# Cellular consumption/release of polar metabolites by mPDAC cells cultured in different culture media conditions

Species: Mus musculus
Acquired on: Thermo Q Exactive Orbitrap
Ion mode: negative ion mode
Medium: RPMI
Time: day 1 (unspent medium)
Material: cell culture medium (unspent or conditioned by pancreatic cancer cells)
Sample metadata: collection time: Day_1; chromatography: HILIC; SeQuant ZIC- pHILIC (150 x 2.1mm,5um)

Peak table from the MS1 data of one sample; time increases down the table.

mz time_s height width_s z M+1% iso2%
116.026 482 2.1e4 10 - - -
276.160 483 1.2e5 11 - - -
120.067 483 7.8e4 18 - - -
315.109 483 2.1e4 5 - - -
140.073 484 8.7e4 46 - - -
290.090 484 7.0e4 9 - - -
325.187 484 5.1e4 13 - - -
111.021 484 4.8e4 5 - - -
166.995 484 4.3e4 6 - - -
395.216 484 2.8e4 5 - - -
282.036 485 1.1e5 25 - - -
179.036 485 8.0e4 15 - - -
282.002 485 5.3e4 7 - - -
133.993 485 4.5e4 28 - - -
258.003 485 3.8e4 7 - - -
164.075 486 2.0e5 12 - - -
156.065 486 1.5e5 14 - - -
184.063 486 8.6e4 72 - - -
144.136 486 4.9e4 7 - - -
256.238 486 4.6e4 12 - - -
312.995 487 1.6e5 39 - - -
159.540 487 1.5e5 6 - - -
156.058 487 1.4e5 8 - - -
198.036 487 1.1e5 26 - - -
343.134 487 1.1e5 9 - - -
156.052 487 8.4e4 16 - - -
156.050 487 8.2e4 14 - - -
523.370 487 7.8e4 16 - - -
163.114 487 6.2e4 39 - - -
250.851 487 5.8e4 16 - - -
137.988 487 5.4e4 25 - - -
216.295 487 5.3e4 18 - - -
753.672 487 5.3e4 9 - - -
323.050 487 5.1e4 24 - - -
234.057 487 4.8e4 20 - - -
184.705 487 4.5e4 18 - - -
98.818 487 4.3e4 11 - - -
115.978 487 3.9e4 6 - - -
79.106 487 3.9e4 11 - - -
133.802 487 3.4e4 6 - - -
218.054 489 2.1e5 25 - - -
157.085 489 1.9e5 11 - - -
321.121 489 1.3e5 13 - - -
312.163 489 9.2e4 14 - - -
91.950 489 8.3e4 13 - - -
159.484 489 6.0e4 8 - - -
94.773 489 5.8e4 14 - - -
192.244 489 5.5e4 15 - - -
98.809 489 5.4e4 11 - - -
188.418 489 5.0e4 16 - - -
102.372 489 4.6e4 9 - - -
86.409 489 4.4e4 11 - - -
130.846 489 4.2e4 18 - - -
301.904 489 4.0e4 22 - - -
104.413 489 3.9e4 18 - - -
262.058 489 3.9e4 19 - - -
82.637 489 3.7e4 12 - - -
74.024 490 2.1e5 11 - - -
424.130 490 1.5e5 15 - - -
154.063 490 1.3e5 16 - - -
417.141 490 1.3e5 19 - - -
477.242 490 1.3e5 14 - - -
261.053 490 1.1e5 16 - - -
553.871 490 1.1e5 8 - - -
865.165 490 9.5e4 8 - - -
383.126 490 9.2e4 8 - - -
222.051 490 8.5e4 13 - - -
259.050 490 7.9e4 18 - - -
218.072 490 7.8e4 13 - - -
261.086 490 7.6e4 16 - - -
168.752 490 6.4e4 13 - - -
586.762 490 6.3e4 12 - - -
80.040 490 5.7e4 14 - - -
98.798 490 5.7e4 14 - - -
384.526 490 5.3e4 13 - - -
290.140 490 5.1e4 22 - - -
215.094 490 5.1e4 30 - - -
232.613 490 5.1e4 13 - - -
502.107 490 5.0e4 22 - - -
197.527 490 4.7e4 19 - - -
345.181 490 4.7e4 13 - - -
256.744 490 4.3e4 13 - - -
237.873 490 4.2e4 16 - - -
93.443 490 4.0e4 15 - - -
99.418 490 4.0e4 18 - - -
88.786 490 3.6e4 8 - - -
90.031 490 3.6e4 16 - - -
90.447 490 3.5e4 16 - - -
74.209 490 3.0e4 18 - - -
394.213 491 2.1e5 22 - - -
159.542 491 1.8e5 9 - - -
240.062 491 1.5e5 18 - - -
96.010 491 1.4e5 9 - - -
188.094 491 1.3e5 42 - - -
285.123 491 1.2e5 24 - - -
335.055 491 1.1e5 7 - - -
191.053 491 9.7e4 19 - - -
242.043 491 9.6e4 19 - - -
102.057 491 9.4e4 95 - - -
154.072 491 8.5e4 11 - - -
189.098 491 7.5e4 8 - - -
293.178 491 7.0e4 85 - - -
384.518 491 6.8e4 13 - - -
668.038 491 6.6e4 12 - - -
506.353 491 6.3e4 13 - - -
188.472 491 6.1e4 9 - - -
146.692 491 5.9e4 14 - - -
507.195 491 5.8e4 12 - - -
241.096 491 5.8e4 11 - - -
158.588 491 5.7e4 15 - - -
119.947 491 5.3e4 16 - - -
85.198 491 5.1e4 11 - - -
85.195 491 5.0e4 13 - - -
221.008 491 5.0e4 16 - - -
411.497 491 5.0e4 16 - - -
179.924 491 4.9e4 16 - - -
74.212 491 4.9e4 9 - - -
97.521 491 4.8e4 15 - - -
109.239 491 4.8e4 12 - - -
829.239 491 4.5e4 9 - - -
74.230 491 4.4e4 8 - - -
85.200 491 4.3e4 11 - - -
115.603 491 4.2e4 18 - - -
81.552 491 4.2e4 13 - - -
74.531 491 4.2e4 16 - - -
74.843 491 4.2e4 16 - - -
245.159 491 4.1e4 20 - - -
173.090 491 4.1e4 9 - - -
89.206 491 3.8e4 16 - - -
149.317 491 3.8e4 16 - - -
76.040 491 3.7e4 14 - - -
74.205 491 3.7e4 14 - - -
105.986 491 3.5e4 18 - - -
81.197 491 3.4e4 16 - - -
98.806 491 3.4e4 11 - - -
78.090 491 3.3e4 15 - - -
132.031 492 1.4e5 15 - - -
123.049 492 1.4e5 12 - - -
262.051 492 9.1e4 18 - - -
159.600 492 8.0e4 9 - - -
159.482 492 7.8e4 15 - - -
294.401 492 7.6e4 12 - - -
340.959 492 7.5e4 8 - - -
662.387 492 7.4e4 15 - - -
423.941 492 6.8e4 15 - - -
335.148 492 6.7e4 11 - - -
89.043 492 6.7e4 12 - - -
224.296 492 6.6e4 8 - - -
484.229 492 6.3e4 12 - - -
405.108 492 5.8e4 11 - - -
144.138 492 5.3e4 12 - - -
271.320 492 5.2e4 19 - - -
97.990 492 5.1e4 15 - - -
74.214 492 5.0e4 11 - - -
115.972 492 5.0e4 9 - - -
287.175 492 5.0e4 15 - - -
136.086 492 4.9e4 16 - - -
205.874 492 4.7e4 7 - - -
162.539 492 4.6e4 18 - - -
128.692 492 4.6e4 20 - - -
115.004 492 4.4e4 13 - - -
75.478 492 4.3e4 12 - - -
360.118 492 4.1e4 18 - - -
107.594 492 4.0e4 19 - - -
72.690 492 3.9e4 19 - - -
117.436 492 3.9e4 16 - - -
74.221 492 3.9e4 14 - - -
87.592 492 3.8e4 15 - - -
115.968 492 3.7e4 13 - - -
73.602 492 3.6e4 14 - - -
88.799 492 3.6e4 9 - - -
85.251 492 3.6e4 14 - - -
74.203 492 3.3e4 12 - - -
85.186 492 3.2e4 16 - - -
85.208 492 3.2e4 15 - - -
74.218 492 2.9e4 20 - - -
236.006 493 2.1e5 27 - - -
118.042 493 1.7e5 15 - - -
381.119 493 1.3e5 14 - - -
202.050 493 1.3e5 15 - - -
269.096 493 1.0e5 9 - - -
94.978 493 9.3e4 25 - - -
398.134 493 7.1e4 20 - - -
77.015 493 7.1e4 18 - - -
319.144 493 6.6e4 16 - - -
264.922 493 6.0e4 13 - - -
753.656 493 5.5e4 12 - - -
85.187 493 5.5e4 8 - - -
138.020 493 5.4e4 13 - - -
115.958 493 5.4e4 8 - - -
105.003 493 5.4e4 18 - - -
469.740 493 5.3e4 16 - - -
98.801 493 5.3e4 6 - - -
328.167 493 5.1e4 7 - - -
312.353 493 5.0e4 12 - - -
119.313 493 4.6e4 16 - - -
93.007 493 4.5e4 11 - - -
109.794 493 4.4e4 16 - - -
265.150 493 4.3e4 30 - - -
108.137 493 4.0e4 18 - - -
